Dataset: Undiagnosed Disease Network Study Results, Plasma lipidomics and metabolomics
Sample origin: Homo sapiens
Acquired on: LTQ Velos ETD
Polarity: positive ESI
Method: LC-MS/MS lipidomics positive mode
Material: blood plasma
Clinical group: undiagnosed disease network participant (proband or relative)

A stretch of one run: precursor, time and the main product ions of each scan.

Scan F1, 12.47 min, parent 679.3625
w, 0-8%: 177.183	184.173	265.000	291.145	299.180	309.299	399.763	423.299	521.634	535.302	547.415	548.927	550.337	551.202	563.131	594.899	597.177	598.742	611.625	616.765	618.886	620.773	622.100	623.319	635.470	636.585	641.452	642.757	644.601	656.725	658.859	667.756 | m, 8-33%: 619.497	621.498 | s, 33-100%: 661.498	662.580

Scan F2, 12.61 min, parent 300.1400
m, 8-33%: 99.116	170.993	211.835	215.083	232.273 | s, 33-100%: 240.053	258.938	265.189	282.086	283.157

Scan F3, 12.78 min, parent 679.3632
w, 0-8%: 177.173	292.267	309.315	335.290	336.386	353.197	373.170	379.273	535.482	558.571	560.706	573.016	581.368	594.206	596.986	597.917	600.679	605.395	610.308	615.557	617.224	618.443	620.432	622.144	623.587	635.882	638.017	641.042	643.416	644.638	660.703	671.023 | m, 8-33%: 619.415	621.367 | s, 33-100%: 661.516	662.503

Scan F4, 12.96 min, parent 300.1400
w, 0-8%: 183.234	253.838	255.269	272.971 | m, 8-33%: 167.999	237.972	240.211	259.114	274.010 | s, 33-100%: 282.166	283.172

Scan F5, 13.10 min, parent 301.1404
w, 0-8%: 245.077 | s, 33-100%: 301.144

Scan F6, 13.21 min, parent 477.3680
m, 8-33%: 121.941 | s, 33-100%: 91.001	109.956	128.953	133.086	164.920	167.994	181.869	226.053	273.735	313.930	316.382	325.739	344.783	357.143	370.313	439.278

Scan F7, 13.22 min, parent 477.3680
w, 0-8%: 151.094	168.994	193.025	197.041	255.116	293.286	301.198	309.340	320.724	326.198	329.316	336.978	348.208	356.751	377.285	392.963	394.919	401.189	405.954	418.100	420.044	421.402	434.133	435.193	436.178	440.227	449.292	467.421	468.868 | m, 8-33%: 359.114	417.160	419.344	441.469	445.377 | s, 33-100%: 459.285	460.296

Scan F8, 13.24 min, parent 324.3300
w, 0-8%: 144.057	210.999	225.164	226.183	235.171	241.782	267.126	268.137	289.334	292.107	294.724	296.310 | m, 8-33%: 100.051	264.005	265.250	282.730 | s, 33-100%: 279.094	306.134	307.136

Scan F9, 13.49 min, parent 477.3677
m, 8-33%: 109.102	155.111	239.091	249.139 | s, 33-100%: 128.953	133.085	164.921	167.993	168.998	169.987	177.080	277.216	310.244	322.915	357.148

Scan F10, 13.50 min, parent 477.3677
w, 0-8%: 167.949	221.153	277.297	285.323	310.338	311.198	333.291	338.325	339.358	348.285	357.249	359.229	363.405	372.385	391.882	392.896	395.120	420.132	431.314	432.707	434.313	435.103	439.476	441.470	447.705	450.259	468.983 | m, 8-33%: 301.142	416.716	417.378	418.424	419.208	445.299	458.529 | s, 33-100%: 459.526	460.282

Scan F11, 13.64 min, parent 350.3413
w, 0-8%: 115.139	144.131	168.154	182.230	189.202	196.075	217.268	247.252	252.225	294.332	332.381	333.254 | m, 8-33%: 143.047	154.196 | s, 33-100%: 171.143	218.128

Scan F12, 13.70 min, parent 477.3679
w, 0-8%: 149.190	164.974	259.247	278.818	283.132	293.284	301.141	309.241	326.216	337.328	338.309	341.274	347.209	359.192	389.734	391.876	396.054	399.082	403.255	420.130	421.218	432.924	469.139	469.779 | m, 8-33%: 168.037	339.286	357.192	392.992	395.042	417.148	418.031	419.111	445.301	468.510 | s, 33-100%: 459.509	460.282

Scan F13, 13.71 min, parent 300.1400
w, 0-8%: 152.051	167.917	194.934	223.090	225.953	254.172	257.224	259.986	290.951 | m, 8-33%: 226.996	231.214	241.131	242.758	268.188 | s, 33-100%: 240.102	259.296	282.142	283.239

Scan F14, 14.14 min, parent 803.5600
w, 0-8%: 90.992	94.050	119.888	170.106	185.077	219.213	233.859	298.994	339.032	372.357	499.850	530.785	721.405 | m, 8-33%: 221.181 | s, 33-100%: 184.073	219.174	220.178

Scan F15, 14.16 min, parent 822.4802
w, 0-8%: 249.014	309.166	478.034	494.832	518.372	523.506	548.372	549.953	577.702	604.952	622.166	623.073	679.731	682.302	697.381	725.558	736.853	739.433	752.814	758.660	764.528	776.151	784.261	786.468	794.362	803.576 | m, 8-33%: 386.100	762.435	763.608	804.542	805.651 | s, 33-100%: 604.304	766.398

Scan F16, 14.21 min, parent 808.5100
w, 0-8%: 241.152	242.151	372.184 | m, 8-33%: 371.169	590.317 | s, 33-100%: 370.174	588.420	589.368

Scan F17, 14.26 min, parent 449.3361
w, 0-8%: 323.103	345.059	368.244	373.007	392.046 | m, 8-33%: 99.112	143.006	239.162	289.244	290.233	308.167	315.328	319.279	322.070	339.234	363.922	367.133	389.965	393.126	403.116	404.237	405.154	408.201	413.340	428.264	432.362	433.162	440.456 | s, 33-100%: 141.105	142.176	291.147	309.140	388.986	391.151	431.428	449.342

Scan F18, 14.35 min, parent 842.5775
m, 8-33%: 184.062	250.947	283.920	476.434	486.233	508.843	543.045	563.161	571.387	587.775	613.526	657.743	659.655	662.505	677.419	697.110	727.111	737.509	739.264	744.962	745.644	757.368	760.425	762.579	782.182	782.880	784.689	787.060	808.780	815.030	825.572 | s, 33-100%: 722.610	783.530	806.840	824.688	829.555

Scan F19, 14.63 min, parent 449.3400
w, 0-8%: 84.117	167.076	168.150	191.060	239.218	361.171	366.968	375.392	385.341	390.051	393.184	408.327	411.445	422.933	433.376	437.974 | m, 8-33%: 143.095	149.038	289.215	291.253	297.106	307.290	348.707	364.875	389.160	391.076	404.767	406.164	432.389	440.346 | s, 33-100%: 85.097	142.161	290.189	308.266	309.174	431.273

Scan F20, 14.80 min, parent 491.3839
m, 8-33%: 100.854	112.040	151.055	202.844	427.210	456.455	462.352 | s, 33-100%: 128.954	164.921	339.345	370.312	371.162	473.457

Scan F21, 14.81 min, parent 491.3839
w, 0-8%: 133.084	249.089	269.168	303.328	335.259	338.732	357.000	358.199	379.302	385.251	390.053	401.437	407.009	410.239	415.117	417.762	433.929	444.710	446.957	447.983	455.185	463.513 | m, 8-33%: 239.222	252.247	253.203	371.192	431.074	432.113	433.062	446.029	449.282	472.435	474.266 | s, 33-100%: 473.383	482.736	483.363

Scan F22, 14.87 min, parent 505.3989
w, 0-8%: 176.905	231.235	259.318	265.298	271.205	299.362	323.115	329.263	337.172	357.370	365.038	377.116	387.014	393.245	417.321	420.064	421.263	423.132	445.949	447.737	449.317	452.312	459.544	461.267	463.045	477.126	499.545 | m, 8-33%: 350.377	351.410	444.942	447.013	488.301	494.143 | s, 33-100%: 487.389	496.795	497.572

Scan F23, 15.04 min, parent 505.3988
w, 0-8%: 192.897	234.270	267.305	280.921	283.203	316.170	319.255	329.129	330.295	365.218	371.427	373.824	386.945	393.448	398.929	407.316	421.226	424.069	427.337	429.003	446.172	447.029	447.968	449.256	458.919	460.348	463.351	475.415	477.353	484.813	486.909 | m, 8-33%: 423.026	445.231	469.778	487.829 | s, 33-100%: 496.952

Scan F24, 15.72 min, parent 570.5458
w, 0-8%: 121.105	123.089	125.147	129.168	135.036	137.168	139.138	144.089	149.099	151.160	153.179	158.157	163.102	165.123	173.198	177.079	253.254	270.309	271.259	283.333	310.294	327.288	371.192	457.329	458.186	478.503	496.508	513.282	552.400	553.438 | m, 8-33%: 225.192	254.270	328.292	514.340 | s, 33-100%: 272.266	570.547

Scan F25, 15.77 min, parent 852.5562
w, 0-8%: 264.932	283.973	569.888	581.260	591.694	628.367	690.571	792.502	793.517	834.489 | m, 8-33%: 610.430 | s, 33-100%: 282.960	570.526	592.503

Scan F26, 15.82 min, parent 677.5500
w, 0-8%: 125.000 | m, 8-33%: 185.077	186.077 | s, 33-100%: 184.073

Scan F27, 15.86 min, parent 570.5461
w, 0-8%: 109.046	121.101	123.137	125.156	135.123	137.120	139.049	145.186	149.134	153.157	165.208	167.207	177.108	187.152	198.255	226.114	271.267	283.212	329.308	346.394	478.512	510.336	514.429	552.536 | m, 8-33%: 254.244	328.204	371.289	553.514 | s, 33-100%: 225.176	272.284

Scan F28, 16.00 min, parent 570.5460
w, 0-8%: 121.155	123.084	137.101	139.153	149.118	151.182	153.112	163.125	165.192	172.214	177.119	212.242	273.106	283.351	310.278	327.357	371.301	478.546	514.586	552.536	553.449 | m, 8-33%: 135.112	254.284	328.333	496.557 | s, 33-100%: 225.189	272.292

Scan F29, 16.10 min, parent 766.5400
w, 0-8%: 195.968	196.958	482.332	524.394	570.540	592.587	611.640	612.674	691.485	706.643	748.783	749.576 | m, 8-33%: 571.611	572.589	594.594 | s, 33-100%: 184.062	194.972	593.563

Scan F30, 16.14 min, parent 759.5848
w, 0-8%: 283.087	369.278	388.873	403.212	429.206	430.053	475.367	542.615	618.673	638.292	639.056	661.624	701.609	710.515 | m, 8-33%: 184.059	281.070	282.129	466.332	487.374	503.269	504.266	505.185	523.414	570.649	577.351	621.064	699.639	716.925	723.628	724.634	730.737	741.082	741.844	742.758 | s, 33-100%: 576.526	700.583

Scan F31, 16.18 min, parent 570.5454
w, 0-8%: 121.088	123.069	125.158	137.087	139.178	144.192	149.079	151.172	153.081	163.193	177.205	207.183	212.255	226.205	253.227	271.328	281.350	371.221	514.534	553.483 | m, 8-33%: 135.114	254.270	328.317	496.509 | s, 33-100%: 225.153	272.280

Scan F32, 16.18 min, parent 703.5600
w, 0-8%: 186.093	685.572 | m, 8-33%: 185.028	684.582 | s, 33-100%: 184.024

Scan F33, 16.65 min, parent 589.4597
w, 0-8%: 159.159	187.060	199.198	259.221	263.323	295.237	307.210	331.357	350.358	398.406	425.180	450.457	469.346	470.307	495.474	501.484	507.220	511.469	515.378	519.835	545.450	553.628	558.579	570.456	573.361	580.175 | m, 8-33%: 162.990	253.310	277.279	313.325	319.308	529.282	532.006	572.437 | s, 33-100%: 531.322	571.649

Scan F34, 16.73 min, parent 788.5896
w, 0-8%: 502.334	503.299	504.243	524.279	526.403	603.549	647.492	679.455	728.516	752.592	753.611	758.270	758.992	769.918	770.564	771.558 | m, 8-33%: 184.024	729.598 | s, 33-100%: 730.536

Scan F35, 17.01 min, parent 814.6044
w, 0-8%: 95.086	299.257	427.222	513.237	754.495	814.596 | m, 8-33%: 184.073	609.487	755.461 | s, 33-100%: 146.982	631.468

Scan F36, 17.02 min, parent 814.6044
m, 8-33%: 631.505 | s, 33-100%: 755.487	756.589

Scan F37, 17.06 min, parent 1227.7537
w, 0-8%: 1023.113 | m, 8-33%: 282.308	347.417	520.668	599.506	652.519	778.644	787.736	821.257	862.685	903.566	983.793	1045.960	1150.929	1151.849 | s, 33-100%: 463.421	768.449	844.802	905.199	953.709	1006.723	1025.178	1041.124	1101.858	1131.301	1190.997	1198.169	1210.027

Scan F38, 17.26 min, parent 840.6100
w, 0-8%: 459.247	523.191	571.394	579.334	584.377	624.548	627.565	653.609	655.761	712.855	743.796	754.678	756.537	796.467	803.549	822.825	840.617 | m, 8-33%: 184.111	657.542	802.616 | s, 33-100%: 781.458	782.552

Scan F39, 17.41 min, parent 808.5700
w, 0-8%: 186.028	523.362	624.519	747.453	749.553 | m, 8-33%: 185.001	748.508 | s, 33-100%: 184.032

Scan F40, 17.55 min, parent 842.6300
w, 0-8%: 227.032	339.182	464.321	503.390	566.245	589.348	601.242	604.700	659.456	680.837	712.516	714.946	721.294	730.403	745.346	757.088	776.304	785.286	800.134	803.980	807.681	813.528	824.680	825.667	828.688 | m, 8-33%: 502.450	600.384	603.586	757.751	771.593	782.571	805.570	806.288 | s, 33-100%: 783.581	784.621	804.629
